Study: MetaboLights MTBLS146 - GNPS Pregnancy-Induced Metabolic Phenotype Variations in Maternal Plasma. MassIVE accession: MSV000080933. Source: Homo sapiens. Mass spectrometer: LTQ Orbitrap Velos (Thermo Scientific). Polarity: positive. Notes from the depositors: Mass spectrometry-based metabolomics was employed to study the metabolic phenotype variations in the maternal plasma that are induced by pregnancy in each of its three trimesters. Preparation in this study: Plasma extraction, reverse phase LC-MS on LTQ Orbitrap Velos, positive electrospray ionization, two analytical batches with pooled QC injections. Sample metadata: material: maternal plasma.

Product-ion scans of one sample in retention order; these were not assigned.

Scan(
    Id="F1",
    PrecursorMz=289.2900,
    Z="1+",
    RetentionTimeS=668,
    mz=[102.137, 106.139, 271.340],
    int=[0.31, 1.00, 0.72]
)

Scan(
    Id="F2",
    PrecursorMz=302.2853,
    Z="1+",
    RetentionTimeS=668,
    mz=[104.130, 115.130, 131.160, 132.169, 141.143, 150.162, 155.188, 173.198, 183.199, 201.211, 202.183, 219.211, 220.245, 285.293],
    int=[0.14, 0.03, 0.05, 0.41, 0.04, 0.04, 0.05, 0.13, 0.22, 1.00, 0.36, 0.03, 0.04, 0.17]
)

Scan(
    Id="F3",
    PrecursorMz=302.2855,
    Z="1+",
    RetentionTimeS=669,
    mz=[103.140, 104.107, 115.094, 131.139, 132.106, 141.168, 150.114, 155.178, 173.162, 183.160, 201.170, 202.151, 219.212, 220.184, 228.257, 240.295, 246.267, 285.268],
    int=[0.03, 0.13, 0.03, 0.05, 0.38, 0.04, 0.04, 0.05, 0.13, 0.23, 1.00, 0.39, 0.03, 0.03, 0.10, 0.08, 0.20, 0.16]
)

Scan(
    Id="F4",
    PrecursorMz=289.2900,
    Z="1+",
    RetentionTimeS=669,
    mz=[88.126, 89.119, 107.126, 202.142, 243.278],
    int=[1.00, 0.08, 0.22, 0.03, 0.03]
)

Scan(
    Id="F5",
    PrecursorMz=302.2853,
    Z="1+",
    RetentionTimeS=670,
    mz=[103.102, 104.144, 115.124, 131.159, 132.125, 150.134, 155.174, 158.161, 173.179, 176.177, 183.175, 201.187, 202.163, 219.191, 220.215, 228.213, 246.289, 285.277],
    int=[0.04, 0.14, 0.04, 0.08, 0.43, 0.04, 0.05, 0.05, 0.12, 0.04, 0.22, 1.00, 0.40, 0.04, 0.05, 0.09, 0.16, 0.08]
)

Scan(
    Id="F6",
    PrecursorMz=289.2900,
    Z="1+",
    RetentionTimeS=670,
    mz=[177.231, 184.206, 188.210, 193.166, 197.146, 201.257, 202.228, 217.151, 224.959, 230.227, 242.307, 245.284, 246.032, 247.232, 257.247, 286.337],
    int=[0.03, 0.10, 0.07, 0.04, 0.04, 0.20, 0.37, 0.04, 0.03, 0.03, 0.11, 1.00, 0.08, 0.06, 0.07, 0.07]
)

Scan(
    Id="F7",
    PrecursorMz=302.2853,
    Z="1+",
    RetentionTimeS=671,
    mz=[103.123, 104.112, 131.119, 132.094, 141.122, 150.115, 155.139, 158.176, 173.133, 176.162, 183.154, 201.175, 202.156, 219.224, 220.193, 228.241, 246.280, 285.264],
    int=[0.08, 0.20, 0.14, 0.63, 0.04, 0.07, 0.05, 0.09, 0.14, 0.06, 0.23, 1.00, 0.43, 0.04, 0.05, 0.09, 0.18, 0.06]
)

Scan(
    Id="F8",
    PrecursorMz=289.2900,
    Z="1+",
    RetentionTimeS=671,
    mz=[131.165, 144.116, 173.217, 188.166, 190.114, 207.230, 219.257, 233.239, 239.224, 243.258, 246.267, 253.307, 257.252, 259.073, 261.182, 273.235, 274.034],
    int=[0.61, 0.37, 0.38, 0.98, 0.25, 0.31, 0.32, 0.73, 0.32, 1.00, 0.34, 0.28, 0.72, 0.54, 0.35, 0.43, 0.22]
)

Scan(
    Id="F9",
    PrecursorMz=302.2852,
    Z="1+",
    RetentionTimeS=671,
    mz=[103.124, 104.102, 115.120, 131.134, 132.129, 150.176, 158.166, 159.158, 173.177, 176.154, 183.162, 201.165, 202.178, 219.139, 220.259, 228.278, 246.283, 285.350],
    int=[0.09, 0.26, 0.04, 0.21, 0.85, 0.08, 0.13, 0.04, 0.14, 0.10, 0.22, 1.00, 0.41, 0.04, 0.05, 0.09, 0.15, 0.04]
)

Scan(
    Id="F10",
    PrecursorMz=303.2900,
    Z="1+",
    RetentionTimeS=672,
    mz=[132.163, 133.141, 150.165, 155.154, 158.194, 159.166, 173.202, 176.204, 183.190, 184.194, 201.202, 202.188, 203.176, 220.234, 228.284, 247.286],
    int=[1.00, 0.12, 0.09, 0.04, 0.16, 0.06, 0.10, 0.11, 0.15, 0.05, 0.70, 0.48, 0.07, 0.04, 0.06, 0.03]
)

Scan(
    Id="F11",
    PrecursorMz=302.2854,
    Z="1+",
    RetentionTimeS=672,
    mz=[103.083, 104.121, 131.136, 132.088, 141.172, 150.128, 155.193, 158.181, 173.133, 176.125, 183.136, 201.141, 202.158, 219.146, 220.188, 228.221, 246.300, 285.292],
    int=[0.12, 0.33, 0.24, 0.94, 0.03, 0.08, 0.06, 0.15, 0.11, 0.12, 0.20, 1.00, 0.48, 0.03, 0.03, 0.09, 0.20, 0.04]
)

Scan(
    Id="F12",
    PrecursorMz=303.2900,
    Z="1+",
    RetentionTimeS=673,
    mz=[104.126, 131.167, 132.142, 133.134, 150.113, 158.183, 159.166, 170.214, 173.171, 176.186, 183.142, 184.179, 201.162, 202.167, 203.185, 228.226, 246.281, 247.285],
    int=[0.35, 0.26, 1.00, 0.15, 0.08, 0.16, 0.06, 0.04, 0.08, 0.13, 0.14, 0.06, 0.62, 0.48, 0.09, 0.07, 0.11, 0.04]
)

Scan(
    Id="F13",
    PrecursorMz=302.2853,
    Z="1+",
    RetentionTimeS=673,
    mz=[103.065, 104.074, 131.096, 132.069, 141.093, 150.076, 155.187, 158.147, 159.086, 173.128, 176.118, 183.133, 201.158, 202.158, 220.271, 246.260, 284.298, 285.195],
    int=[0.15, 0.34, 0.24, 1.00, 0.03, 0.08, 0.04, 0.17, 0.03, 0.14, 0.09, 0.20, 0.95, 0.46, 0.05, 0.21, 0.04, 0.04]
)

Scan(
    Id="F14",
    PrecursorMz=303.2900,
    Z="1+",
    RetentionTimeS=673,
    mz=[131.150, 132.141, 133.112, 150.169, 155.132, 158.186, 159.169, 173.166, 176.176, 183.161, 184.186, 201.184, 202.158, 203.165, 220.176, 228.249, 246.269, 247.299],
    int=[0.25, 1.00, 0.11, 0.07, 0.04, 0.17, 0.05, 0.09, 0.12, 0.15, 0.06, 0.71, 0.45, 0.06, 0.03, 0.07, 0.12, 0.04]
)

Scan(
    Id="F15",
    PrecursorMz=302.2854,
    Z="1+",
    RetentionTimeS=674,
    mz=[90.091, 103.085, 104.089, 131.120, 132.126, 150.101, 155.120, 158.160, 159.140, 173.142, 176.145, 183.153, 201.176, 202.162, 220.162, 228.211, 246.294, 284.357],
    int=[0.05, 0.12, 0.33, 0.28, 0.95, 0.09, 0.05, 0.14, 0.05, 0.13, 0.11, 0.20, 1.00, 0.45, 0.04, 0.09, 0.17, 0.06]
)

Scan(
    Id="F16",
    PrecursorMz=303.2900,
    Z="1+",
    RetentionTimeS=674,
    mz=[131.156, 132.128, 133.124, 150.122, 155.147, 158.193, 159.168, 173.162, 176.170, 183.162, 184.163, 201.187, 202.178, 203.171, 220.198, 228.247, 246.300, 247.292],
    int=[0.27, 1.00, 0.10, 0.08, 0.04, 0.17, 0.05, 0.11, 0.12, 0.16, 0.06, 0.73, 0.46, 0.05, 0.04, 0.07, 0.12, 0.03]
)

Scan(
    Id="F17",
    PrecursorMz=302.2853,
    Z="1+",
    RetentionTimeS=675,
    mz=[103.088, 104.107, 129.104, 131.134, 132.107, 141.162, 150.131, 155.151, 158.176, 159.180, 173.147, 176.202, 183.124, 201.160, 202.174, 219.179, 228.242, 246.289],
    int=[0.12, 0.31, 0.04, 0.22, 1.00, 0.05, 0.08, 0.06, 0.15, 0.04, 0.13, 0.12, 0.21, 1.00, 0.47, 0.04, 0.11, 0.17]
)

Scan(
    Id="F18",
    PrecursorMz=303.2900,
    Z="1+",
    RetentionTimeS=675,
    mz=[132.139, 133.121, 150.127, 155.202, 158.174, 159.178, 170.213, 173.163, 176.181, 183.170, 184.170, 201.183, 202.151, 203.144, 220.206, 228.220, 246.300, 247.283],
    int=[1.00, 0.12, 0.08, 0.04, 0.16, 0.05, 0.03, 0.09, 0.11, 0.15, 0.06, 0.68, 0.44, 0.07, 0.04, 0.07, 0.12, 0.03]
)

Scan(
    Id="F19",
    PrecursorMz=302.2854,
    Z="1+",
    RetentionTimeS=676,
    mz=[103.110, 104.090, 131.152, 132.107, 150.122, 155.150, 158.160, 159.139, 173.146, 176.155, 183.170, 201.179, 202.160, 219.246, 220.223, 228.266, 246.257, 285.319],
    int=[0.15, 0.34, 0.25, 0.88, 0.08, 0.06, 0.14, 0.04, 0.13, 0.11, 0.25, 1.00, 0.48, 0.05, 0.04, 0.09, 0.17, 0.04]
)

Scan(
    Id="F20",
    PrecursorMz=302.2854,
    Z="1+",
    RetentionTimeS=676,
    mz=[90.080, 103.104, 104.124, 115.146, 131.176, 132.135, 158.159, 173.162, 176.163, 183.183, 201.168, 202.174, 219.266, 220.218, 228.246, 246.296, 285.263],
    int=[0.03, 0.13, 0.35, 0.03, 0.25, 0.97, 0.14, 0.13, 0.11, 0.20, 1.00, 0.48, 0.03, 0.04, 0.10, 0.18, 0.03]
)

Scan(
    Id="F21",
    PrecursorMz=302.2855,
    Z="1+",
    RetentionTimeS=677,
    mz=[103.106, 104.109, 116.152, 122.063, 131.133, 132.133, 150.128, 155.142, 158.153, 173.173, 176.117, 183.162, 201.189, 202.151, 228.213, 246.277, 258.278],
    int=[0.15, 0.34, 0.03, 0.03, 0.26, 1.00, 0.08, 0.06, 0.16, 0.12, 0.12, 0.21, 0.88, 0.44, 0.08, 0.15, 0.04]
)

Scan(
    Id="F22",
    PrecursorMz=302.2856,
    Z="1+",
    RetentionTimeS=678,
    mz=[103.133, 104.142, 131.132, 132.133, 150.148, 155.185, 173.184, 176.194, 183.195, 201.196, 202.181, 220.216, 228.260, 246.295],
    int=[0.13, 0.35, 0.26, 1.00, 0.07, 0.04, 0.12, 0.10, 0.19, 0.83, 0.40, 0.05, 0.09, 0.15]
)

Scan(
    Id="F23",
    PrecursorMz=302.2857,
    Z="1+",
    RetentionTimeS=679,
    mz=[90.070, 103.116, 104.096, 131.136, 132.121, 150.117, 155.132, 158.159, 170.196, 173.148, 176.189, 183.173, 201.183, 202.183, 220.216, 228.278, 246.280],
    int=[0.03, 0.15, 0.31, 0.25, 1.00, 0.12, 0.04, 0.16, 0.04, 0.12, 0.12, 0.18, 0.77, 0.40, 0.04, 0.08, 0.13]
)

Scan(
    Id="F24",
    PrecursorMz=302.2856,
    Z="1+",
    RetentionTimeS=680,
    mz=[103.077, 104.072, 131.101, 132.104, 150.178, 155.195, 158.144, 159.089, 170.199, 173.143, 176.157, 183.163, 201.145, 202.111, 220.178, 228.218, 246.297, 258.235],
    int=[0.15, 0.34, 0.26, 1.00, 0.09, 0.04, 0.17, 0.03, 0.04, 0.10, 0.11, 0.18, 0.78, 0.40, 0.04, 0.08, 0.16, 0.06]
)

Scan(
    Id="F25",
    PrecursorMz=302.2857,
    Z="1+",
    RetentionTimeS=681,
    mz=[90.104, 103.120, 104.113, 131.157, 132.130, 150.194, 155.161, 158.206, 173.207, 176.166, 183.178, 201.189, 202.175, 214.193, 220.203, 246.284, 258.302, 285.323],
    int=[0.04, 0.14, 0.35, 0.27, 1.00, 0.08, 0.05, 0.14, 0.13, 0.14, 0.20, 0.89, 0.44, 0.05, 0.05, 0.15, 0.07, 0.03]
)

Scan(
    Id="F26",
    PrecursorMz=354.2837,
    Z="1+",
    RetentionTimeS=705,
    mz=[103.093, 175.084, 337.317],
    int=[1.00, 0.86, 0.22]
)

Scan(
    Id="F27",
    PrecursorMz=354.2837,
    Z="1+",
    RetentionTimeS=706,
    mz=[103.103, 175.095, 337.212],
    int=[1.00, 0.87, 0.26]
)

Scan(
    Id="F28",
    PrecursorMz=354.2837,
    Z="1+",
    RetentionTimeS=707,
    mz=[175.132, 337.222],
    int=[1.00, 0.31]
)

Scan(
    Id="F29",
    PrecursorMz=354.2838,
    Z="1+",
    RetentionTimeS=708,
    mz=[103.109, 175.076, 337.175],
    int=[1.00, 0.87, 0.26]
)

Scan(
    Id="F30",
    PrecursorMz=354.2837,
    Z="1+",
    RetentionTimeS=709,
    mz=[103.109, 175.124, 337.307],
    int=[1.00, 0.85, 0.23]
)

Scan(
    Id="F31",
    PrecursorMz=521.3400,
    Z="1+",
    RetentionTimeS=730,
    mz=[502.515, 503.376, 504.260],
    int=[1.00, 0.93, 0.05]
)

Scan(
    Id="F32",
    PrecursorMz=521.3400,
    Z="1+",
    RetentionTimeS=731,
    mz=[185.208, 502.526, 503.363, 504.359],
    int=[0.04, 1.00, 0.92, 0.03]
)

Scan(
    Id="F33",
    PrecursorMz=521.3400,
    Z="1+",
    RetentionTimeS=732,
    mz=[185.204, 502.611, 503.433],
    int=[0.03, 1.00, 0.58]
)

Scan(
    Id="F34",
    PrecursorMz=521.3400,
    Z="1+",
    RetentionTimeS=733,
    mz=[502.656, 503.492],
    int=[1.00, 0.50]
)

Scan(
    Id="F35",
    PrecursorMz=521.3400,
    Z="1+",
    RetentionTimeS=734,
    mz=[502.673, 503.510],
    int=[1.00, 0.55]
)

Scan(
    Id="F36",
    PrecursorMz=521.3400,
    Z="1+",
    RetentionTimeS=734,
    mz=[185.200, 502.661, 503.579],
    int=[0.03, 1.00, 0.51]
)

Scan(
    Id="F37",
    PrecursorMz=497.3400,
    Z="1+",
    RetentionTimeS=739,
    mz=[184.115, 478.657, 479.421],
    int=[0.36, 1.00, 0.25]
)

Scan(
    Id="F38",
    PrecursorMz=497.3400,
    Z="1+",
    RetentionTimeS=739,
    mz=[184.058, 185.050, 479.373, 479.975],
    int=[1.00, 0.10, 0.89, 0.05]
)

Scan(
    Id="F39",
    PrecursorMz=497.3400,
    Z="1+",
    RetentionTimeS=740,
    mz=[184.150, 478.653, 479.395],
    int=[0.44, 1.00, 0.25]
)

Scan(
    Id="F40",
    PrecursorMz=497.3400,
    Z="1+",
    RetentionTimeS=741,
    mz=[184.089, 185.043, 478.442, 479.393],
    int=[0.47, 0.05, 1.00, 0.67]
)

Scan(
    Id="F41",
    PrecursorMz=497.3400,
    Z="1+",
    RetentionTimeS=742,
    mz=[184.073, 185.095, 478.427, 479.392, 480.042],
    int=[0.49, 0.07, 1.00, 0.80, 0.03]
)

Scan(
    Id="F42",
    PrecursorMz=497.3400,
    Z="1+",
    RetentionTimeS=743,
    mz=[184.120, 185.106, 479.425],
    int=[1.00, 0.08, 0.95]
)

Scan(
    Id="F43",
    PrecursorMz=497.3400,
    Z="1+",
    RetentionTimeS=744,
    mz=[184.072, 185.053, 478.397, 479.337],
    int=[0.49, 0.05, 1.00, 0.75]
)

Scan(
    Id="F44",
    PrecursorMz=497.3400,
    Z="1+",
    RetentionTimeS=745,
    mz=[184.110, 478.672, 479.407],
    int=[0.32, 1.00, 0.24]
)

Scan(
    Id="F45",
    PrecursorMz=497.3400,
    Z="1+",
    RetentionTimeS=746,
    mz=[184.088, 478.518, 479.358],
    int=[0.29, 1.00, 0.39]
)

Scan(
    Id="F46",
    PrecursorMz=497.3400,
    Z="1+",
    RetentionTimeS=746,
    mz=[184.096, 185.081, 479.404, 480.024],
    int=[0.92, 0.08, 1.00, 0.04]
)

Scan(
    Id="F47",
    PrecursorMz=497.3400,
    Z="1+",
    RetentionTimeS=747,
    mz=[184.096, 478.549, 479.359],
    int=[0.24, 1.00, 0.31]
)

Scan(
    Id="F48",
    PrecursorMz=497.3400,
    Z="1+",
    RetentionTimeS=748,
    mz=[184.105, 478.561, 479.413],
    int=[0.27, 1.00, 0.29]
)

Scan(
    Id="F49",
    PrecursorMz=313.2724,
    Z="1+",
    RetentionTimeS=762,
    mz=[95.133, 103.106, 111.142, 123.159, 125.138, 139.164, 151.175, 159.149, 165.199, 173.205, 179.216, 187.243, 201.235, 221.282, 239.296, 257.946, 269.248, 281.353],
    int=[0.79, 0.10, 0.12, 0.63, 0.15, 0.08, 0.16, 0.06, 0.14, 0.07, 0.05, 0.06, 0.07, 0.20, 1.00, 0.08, 0.07, 0.28]
)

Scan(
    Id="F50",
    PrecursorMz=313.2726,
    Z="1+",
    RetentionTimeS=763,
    mz=[95.125, 103.129, 109.136, 117.114, 123.147, 125.105, 137.137, 139.183, 151.164, 165.178, 187.238, 221.258, 239.282, 257.308, 263.273, 281.303],
    int=[0.38, 0.05, 0.35, 0.03, 0.26, 0.08, 0.16, 0.03, 0.08, 0.06, 0.03, 0.10, 0.45, 1.00, 0.03, 0.16]
)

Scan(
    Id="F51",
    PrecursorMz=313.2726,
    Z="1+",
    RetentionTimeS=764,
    mz=[95.131, 103.140, 109.150, 111.137, 123.154, 125.161, 137.152, 151.145, 165.132, 221.269, 257.320, 263.292, 269.265, 281.311],
    int=[0.33, 0.05, 0.34, 0.08, 0.25, 0.08, 0.13, 0.08, 0.05, 0.08, 1.00, 0.04, 0.03, 0.20]
)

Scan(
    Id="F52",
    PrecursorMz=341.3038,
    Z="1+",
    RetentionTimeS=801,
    mz=[103.106, 109.147, 121.150, 123.162, 137.145, 151.153, 153.168, 159.185, 165.149, 179.180, 187.170, 193.173, 201.208, 215.187, 229.234, 295.245, 309.372, 323.345],
    int=[0.12, 1.00, 0.09, 0.82, 0.64, 0.24, 0.13, 0.08, 0.19, 0.13, 0.13, 0.14, 0.16, 0.20, 0.12, 0.14, 0.79, 0.26]
)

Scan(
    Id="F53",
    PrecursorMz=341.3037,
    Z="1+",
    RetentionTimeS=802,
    mz=[121.133, 139.186, 167.195, 185.232, 193.248, 195.185, 199.140, 201.248, 215.261, 227.223, 243.305, 277.332, 291.328, 297.290, 309.368, 323.385, 336.287, 341.307],
    int=[0.18, 0.16, 0.19, 0.08, 0.20, 0.08, 0.06, 0.31, 0.31, 0.07, 0.14, 0.38, 0.08, 0.07, 1.00, 0.40, 0.10, 0.06]
)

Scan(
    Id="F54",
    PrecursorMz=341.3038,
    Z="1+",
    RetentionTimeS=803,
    mz=[123.158, 125.135, 137.176, 151.155, 165.190, 187.174, 201.209, 215.229, 277.275, 285.349, 309.353],
    int=[0.20, 0.05, 0.14, 0.06, 0.05, 0.04, 0.03, 0.05, 0.03, 1.00, 0.12]
)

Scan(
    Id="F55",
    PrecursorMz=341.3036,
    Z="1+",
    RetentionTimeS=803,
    mz=[103.128, 109.142, 111.148, 123.162, 125.126, 137.150, 149.174, 151.145, 153.188, 173.155, 187.178, 201.159, 215.209, 229.269, 267.329, 277.289, 309.349, 323.375],
    int=[0.09, 0.86, 0.51, 0.74, 0.17, 0.48, 0.08, 0.24, 0.09, 0.09, 0.13, 0.11, 0.13, 0.11, 1.00, 0.15, 0.33, 0.11]
)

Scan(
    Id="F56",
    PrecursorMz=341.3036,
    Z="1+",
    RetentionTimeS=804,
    mz=[109.131, 111.125, 123.140, 137.145, 151.143, 165.168, 187.130, 215.235, 249.315, 267.325, 285.345, 309.297],
    int=[0.26, 0.15, 0.21, 0.11, 0.06, 0.04, 0.03, 0.04, 0.10, 0.26, 1.00, 0.09]
)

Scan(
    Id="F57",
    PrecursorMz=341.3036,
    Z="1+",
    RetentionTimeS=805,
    mz=[103.112, 111.141, 123.160, 125.162, 137.138, 165.214, 193.226, 201.169, 215.218, 285.346, 309.315],
    int=[0.03, 0.13, 0.21, 0.04, 0.12, 0.05, 0.03, 0.04, 0.04, 1.00, 0.07]
)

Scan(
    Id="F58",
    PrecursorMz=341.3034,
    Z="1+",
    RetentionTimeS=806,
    mz=[103.140, 111.152, 137.152, 149.148, 151.180, 153.180, 165.200, 173.171, 179.166, 193.240, 201.207, 215.223, 229.289, 265.319, 267.311, 277.331, 309.365, 323.373],
    int=[0.10, 0.57, 0.48, 0.10, 0.27, 0.10, 0.11, 0.09, 0.14, 0.08, 0.17, 0.16, 0.10, 0.12, 1.00, 0.15, 0.25, 0.14]
)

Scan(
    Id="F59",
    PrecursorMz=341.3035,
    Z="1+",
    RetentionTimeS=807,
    mz=[97.100, 109.147, 117.145, 123.156, 125.162, 137.163, 149.175, 153.188, 165.181, 173.154, 177.170, 179.205, 193.187, 201.165, 265.324, 267.312, 309.349, 323.362],
    int=[0.06, 0.92, 0.09, 0.78, 0.19, 0.53, 0.08, 0.08, 0.17, 0.09, 0.06, 0.13, 0.13, 0.16, 0.09, 1.00, 0.23, 0.14]
)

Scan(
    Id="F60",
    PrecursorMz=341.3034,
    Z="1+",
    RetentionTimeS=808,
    mz=[109.124, 111.120, 123.131, 125.156, 137.123, 151.156, 165.179, 187.166, 201.172, 215.188, 229.274, 249.301, 267.305, 285.346],
    int=[0.24, 0.15, 0.18, 0.05, 0.12, 0.05, 0.04, 0.04, 0.04, 0.04, 0.03, 0.10, 0.24, 1.00]
)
